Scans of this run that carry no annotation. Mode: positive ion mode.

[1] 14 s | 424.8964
mz:
96.920 158.964 218.924 220.933 226.953 232.894 274.941 288.923 337.036 381.026
I:
17 21 18 55 22 21 19 100 20 73

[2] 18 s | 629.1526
mz:
315.078 337.061 338.064 339.064 629.149
I:
11 100 13 2 8

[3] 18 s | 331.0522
mz:
85.999 126.022 212.103 225.052 243.070 257.041 269.042 287.058 305.064 331.054
I:
4 3 4 4 6 3 7 10 14 100

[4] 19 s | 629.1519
mz:
279.058 315.079 316.084 337.061 338.064 339.064 629.153
I:
2 15 3 100 13 3 9

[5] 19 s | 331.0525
mz:
207.044 225.028 225.054 243.063 261.076 269.046 287.058 288.156 305.069 331.054
I:
3 3 4 5 2 4 8 3 15 100

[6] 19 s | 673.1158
mz:
199.990 315.080 331.055 337.063 338.080 359.046 381.026 454.961 670.108 673.116
I:
9 53 12 60 6 7 40 6 8 100

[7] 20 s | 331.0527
mz:
84.958 118.992 162.019 195.043 243.064 261.071 269.043 287.054 305.061 331.053
I:
2 3 3 3 6 5 5 4 14 100

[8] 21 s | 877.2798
mz:
160.061 293.098 294.102 315.075
I:
11 100 13 3

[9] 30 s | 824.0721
mz:
203.052 204.057 207.013 315.076 383.127 644.013 651.156 682.062 704.015 733.978
I:
32 16 16 32 10 100 11 12 11 13

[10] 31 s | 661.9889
mz:
315.079 316.090 331.053 346.987 368.004 387.981 430.910 622.015 624.793 659.986
I:
100 8 8 10 9 9 8 20 7 23

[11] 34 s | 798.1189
mz:
160.076 161.080 177.104 178.106 315.082 516.894 616.977 622.037 644.021 771.003
I:
100 11 57 10 30 9 11 11 15 8

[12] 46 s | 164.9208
mz:
86.963 107.049 118.936 120.081 141.022 164.918
I:
8 11 7 100 7 15

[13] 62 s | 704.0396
mz:
484.886 495.936 539.966 550.775 571.658 571.889 602.025 621.759 644.009 645.012
I:
8 7 9 9 5 7 11 8 100 26

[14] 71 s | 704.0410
mz:
84.078 164.916 234.871 514.995 612.946 644.011 645.017 645.058 646.008 647.482
I:
5 4 4 4 4 100 15 6 5 4

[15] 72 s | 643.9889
mz:
304.904 385.970 436.893 467.316 508.823 577.128 580.840 626.799 626.970
I:
85 70 68 60 65 40 100 75 43

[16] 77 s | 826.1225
mz:
161.028 188.069 205.098 206.076 622.029 623.047 624.050 644.002 728.676 736.693
I:
12 19 39 7 100 18 8 23 11 11

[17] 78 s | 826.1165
mz:
186.954 188.006 188.068 205.094 215.910 598.079 622.035 623.055 624.059 692.281
I:
5 6 14 22 5 6 100 7 5 5

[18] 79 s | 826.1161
mz:
188.072 199.067 205.091 206.099 249.071 586.829 621.946 622.026 623.034 762.052
I:
27 7 23 9 13 7 9 100 32 8

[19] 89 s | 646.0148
mz:
218.970 428.991 522.979 554.842 584.874 589.843 644.015
I:
6 3 5 4 6 3 100

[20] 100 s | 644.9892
mz:
135.002 261.003 481.363 536.906 548.828 621.722 642.707
I:
86 100 54 59 86 54 54

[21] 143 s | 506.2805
mz:
159.092 252.147 401.289 449.909 481.758 488.252 488.328 499.157 501.527 506.282
I:
17 11 11 18 12 14 13 10 11 100

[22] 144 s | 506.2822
mz:
129.064 159.092 173.129 175.117 271.172 459.242 488.322 501.774 502.289 506.282
I:
6 21 7 6 8 6 14 8 8 100

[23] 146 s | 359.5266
mz:
86.060 120.079 142.050 171.078 175.117 210.125 254.167 322.187 329.672 353.860
I:
15 100 12 12 22 44 12 40 11 18

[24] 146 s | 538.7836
mz:
159.092 166.087 198.060 271.115 388.223 433.512 434.994 535.947 536.295 538.785
I:
10 9 12 9 12 9 11 23 32 100

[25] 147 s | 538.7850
mz:
140.061 157.112 216.121 217.131 225.141 403.717 416.872 474.254 536.960 538.786
I:
16 14 19 15 14 14 15 15 24 100

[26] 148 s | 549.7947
mz:
110.071 111.072 159.090 175.114 296.150 315.000 324.151 470.225 488.322 549.789
I:
28 8 8 6 25 6 13 8 8 100

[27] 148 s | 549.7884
mz:
110.071 159.091 175.117 225.100 251.128 296.152 324.148 470.829 506.284 549.788
I:
19 5 10 6 6 11 12 9 5 100

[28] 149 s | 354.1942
mz:
120.079 175.118 210.124 254.160 293.013 305.160 321.674 322.184 323.192 348.191
I:
100 48 17 28 14 19 17 24 14 16

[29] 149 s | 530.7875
mz:
157.111 158.092 175.117 187.112 227.182 433.014 452.744 467.383 486.249 530.786
I:
3 3 5 3 4 4 4 3 5 100

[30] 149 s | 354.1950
mz:
120.081 157.104 162.112 175.117 210.125 254.163 299.165 321.667 322.186 348.190
I:
100 13 17 16 24 26 17 25 28 18

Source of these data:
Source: Homo sapiens
Instrument: maXis
Project: DrugMetabolism
